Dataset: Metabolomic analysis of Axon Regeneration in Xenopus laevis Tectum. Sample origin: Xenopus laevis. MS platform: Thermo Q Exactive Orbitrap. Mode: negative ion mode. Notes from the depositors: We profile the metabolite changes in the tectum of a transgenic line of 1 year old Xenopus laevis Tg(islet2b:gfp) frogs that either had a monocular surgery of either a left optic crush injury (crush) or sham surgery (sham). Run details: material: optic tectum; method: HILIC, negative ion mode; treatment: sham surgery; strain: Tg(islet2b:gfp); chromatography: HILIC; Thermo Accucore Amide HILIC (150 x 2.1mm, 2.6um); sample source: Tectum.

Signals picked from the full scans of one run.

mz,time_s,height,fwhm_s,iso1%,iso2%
295.7362,4,8.2e5,5,-,-
91.0024,8,7.9e7,8,-,-
132.9224,10,1.5e6,13,-,-
186.1031,10,1.4e6,13,-,-
91.0024,11,7.8e7,4,2,-
116.9200,12,1.0e6,5,-,-
142.9281,13,7.6e5,17,-,-
91.0024,16,6.5e7,4,-,-
115.9196,17,1.1e7,7,-,-
116.9274,17,4.1e6,6,-,-
91.0024,18,8.0e7,7,-,-
91.0024,22,7.8e7,7,-,-
91.0024,23,6.6e7,3,-,-
186.1031,25,1.3e6,5,-,-
116.9274,26,4.3e6,21,-,-
136.8907,26,2.5e6,13,-,-
145.9227,26,2.0e6,22,-,-
297.7334,26,1.0e6,14,-,-
91.0024,27,7.4e7,8,-,-
115.9196,27,5.7e6,5,-,-
91.0024,31,7.5e7,6,-,-
134.8939,31,3.5e6,5,-,-
112.9845,32,3.1e6,20,-,-
115.9196,33,1.1e7,4,-,-
186.1031,33,1.3e6,8,-,-
116.9198,33,1.2e6,10,-,-
132.9224,33,1.2e6,10,-,-
115.9196,35,9.8e6,7,-,-
91.0024,37,7.7e7,10,-,-
136.8912,37,7.5e5,4,-,-
186.1031,39,9.9e5,6,-,-
91.0024,41,6.8e7,4,-,-
132.9225,45,7.9e5,7,-,-
112.9845,46,2.8e6,5,-,-
214.1347,46,1.8e6,14,-,-
91.0024,47,7.7e7,7,-,-
93.0067,47,7.7e5,57,-,-
135.8938,48,1.2e6,8,-,-
327.2333,49,2.0e6,20,-,-
137.8909,49,7.7e5,6,-,-
201.8016,50,1.9e6,12,-,-
135.8938,53,3.2e6,13,-,-
132.8992,53,1.1e6,7,-,-
303.2333,53,1.0e6,15,21,-
112.9845,55,4.2e6,7,-,-
91.0024,56,7.4e7,10,2,-
116.9274,57,5.2e6,31,-,-
216.8535,57,8.3e5,16,-,-
136.8907,58,9.8e6,6,-,-
325.1846,58,1.8e6,18,-,-
311.1690,58,1.8e6,18,20,5
137.8909,58,1.2e6,8,-,-
339.2002,58,8.3e5,19,-,-
209.0564,59,1.5e6,23,3,-
91.0024,60,7.2e7,4,-,-
134.8936,60,3.3e7,5,-,-
172.0872,61,6.2e7,57,-,-
197.8074,61,3.0e7,12,2,45
195.8104,61,2.3e7,12,2,-
115.9196,61,7.2e6,12,-,-
421.2271,61,4.3e6,20,20,-
135.8938,61,3.6e6,7,7,-
201.8016,61,3.0e6,12,2,7
132.8992,61,1.7e6,7,-,-
193.8151,61,1.4e6,12,-,-
186.1031,61,1.4e6,25,-,-
153.8677,61,1.4e6,12,-,-
234.8198,61,1.1e6,7,-,-
297.7334,61,9.1e5,7,-,-
165.0005,61,9.0e5,26,-,-
155.8648,61,8.3e5,12,-,-
136.8908,62,1.0e7,6,-,-
112.9845,62,7.7e6,12,-,-
167.8360,62,2.2e6,13,-,-
169.8328,62,1.6e6,15,-,-
148.0065,62,7.9e5,34,5,6
91.0024,64,5.5e7,5,-,-
91.0024,67,6.4e7,7,-,-
116.9275,70,3.8e6,7,-,-
91.0024,72,7.6e7,7,-,-
136.8909,73,3.5e6,4,-,-
134.8936,75,2.1e7,6,-,-
115.9196,75,8.7e6,20,-,-
136.8907,75,6.6e6,7,-,-
132.9225,75,9.6e5,16,-,-
167.8360,76,1.6e6,17,-,-
255.8222,76,1.2e6,13,-,-
257.8194,76,1.2e6,17,-,-
114.0163,78,7.0e6,4,2,-
91.0024,84,7.4e7,10,-,-
80.9736,84,9.1e5,6,-,-
114.0163,86,1.4e7,10,-,-
111.0189,86,2.2e6,10,-,-
172.0872,88,7.3e7,24,-,-
116.9198,89,1.3e6,24,-,-
114.0163,90,2.0e7,5,0,4
91.0024,91,7.9e7,8,-,-
111.0189,91,3.1e6,17,5,10
135.8938,93,9.3e5,3,-,-
91.0024,94,8.7e7,4,-,-
80.9736,94,7.7e5,16,-,-
172.0873,96,9.2e7,7,-,-
144.9226,96,1.7e7,7,-,-
136.8908,96,4.4e6,6,-,-
214.1347,96,2.7e6,25,-,-
186.1031,96,2.2e6,28,10,-
145.9227,96,1.8e6,32,-,-
135.8939,96,1.6e6,4,-,-
116.9198,96,1.5e6,12,-,-
132.9225,96,1.3e6,7,-,-
153.8678,96,1.1e6,18,-,-
218.0933,96,9.8e5,42,-,-
173.0844,96,9.4e5,122,-,-
142.9281,96,8.4e5,9,-,-
91.0024,99,8.0e7,7,-,-
115.9196,99,1.3e7,6,-,-
132.9225,99,1.5e6,5,-,-
114.0163,101,1.2e7,9,-,-
136.8910,101,2.1e6,4,-,-
167.8360,101,7.7e5,5,-,-
91.0024,102,6.2e7,4,-,-
91.0024,103,6.6e7,5,-,-
172.0873,105,7.7e7,27,-,-
134.8937,105,1.2e7,12,-,-
136.8908,105,3.2e6,14,-,-
186.1031,105,1.8e6,52,-,-
144.9225,106,1.1e7,5,-,-
115.9196,106,9.8e6,5,-,-
111.0189,106,1.3e6,6,-,-
91.0024,107,7.5e7,6,-,-
91.0024,109,5.7e7,4,-,-
214.1347,112,2.2e6,22,-,-
167.8360,112,1.2e6,9,-,-
153.8677,112,7.8e5,4,-,-
132.9225,113,1.3e6,23,-,-
135.8938,113,1.0e6,25,-,-
91.0024,117,7.9e7,7,-,-
114.0163,118,5.9e6,16,-,-
144.9225,119,1.5e7,19,1,1
134.8937,119,9.9e6,26,-,-
136.8908,119,3.1e6,4,-,-
116.9198,119,1.5e6,13,8,13
91.0024,120,5.3e7,6,2,-
134.0462,120,6.1e6,7,-,-
286.0813,120,9.2e5,40,13,-
115.9196,121,1.3e7,12,-,-
142.9281,121,7.6e5,22,-,-
91.0024,125,7.9e7,16,-,-
134.0462,125,9.2e6,5,-,-
112.9845,129,3.7e6,14,-,-
135.8938,129,1.1e6,16,-,-
145.9227,130,1.6e6,39,-,-
116.9198,130,1.4e6,10,-,-
132.9225,130,1.4e6,26,-,-
134.0462,133,9.3e6,23,5,-
116.9274,134,3.4e6,7,-,-
114.0163,135,3.1e6,14,-,-
91.0024,138,7.4e7,7,-,-
91.0024,139,5.3e7,5,-,-
134.8939,139,4.6e6,4,-,-
115.9196,140,1.4e7,10,-,-
214.1347,140,2.3e6,9,-,-
91.0024,141,5.9e7,4,-,-
91.0024,144,7.7e7,9,2,-
114.0163,144,3.1e6,14,-,-
135.0302,146,5.9e6,6,5,-
116.9275,148,2.8e6,13,-,-
134.0462,150,3.3e6,22,-,-
115.9196,151,8.2e6,13,-,-
135.0302,153,1.8e7,4,-,-
135.0302,157,2.0e7,5,-,-
181.0361,157,8.3e5,9,-,-
172.0872,158,8.3e7,18,-,-
134.8937,158,9.5e6,9,-,-
136.8908,158,3.1e6,15,-,-
186.1031,158,2.0e6,8,-,-
116.9198,158,1.2e6,14,-,-
135.8938,158,1.0e6,8,-,-
91.0024,159,7.3e7,5,-,-
91.0024,160,6.9e7,4,-,-
114.0164,160,1.9e6,6,4,-
218.1031,160,8.4e5,6,-,-
172.0872,161,6.4e7,4,-,-
171.0072,162,1.8e6,30,-,-
135.0302,163,2.5e7,9,5,-
181.0361,163,9.0e5,6,8,-
91.0024,164,6.8e7,8,-,-
82.9529,164,1.5e6,18,-,-
115.9196,165,9.6e6,7,-,-
116.9274,165,3.2e6,9,-,-
135.0302,166,1.8e7,6,-,-
93.0067,166,8.3e5,76,-,-
144.9225,167,1.2e7,14,-,-
112.9845,167,3.2e6,5,-,-
132.9225,167,1.2e6,18,-,-
135.8938,167,9.4e5,10,-,-
115.9196,169,7.4e6,3,-,-
91.0024,170,8.0e7,14,0,-
218.1031,170,7.8e5,5,13,-
115.9196,172,1.1e7,12,-,-
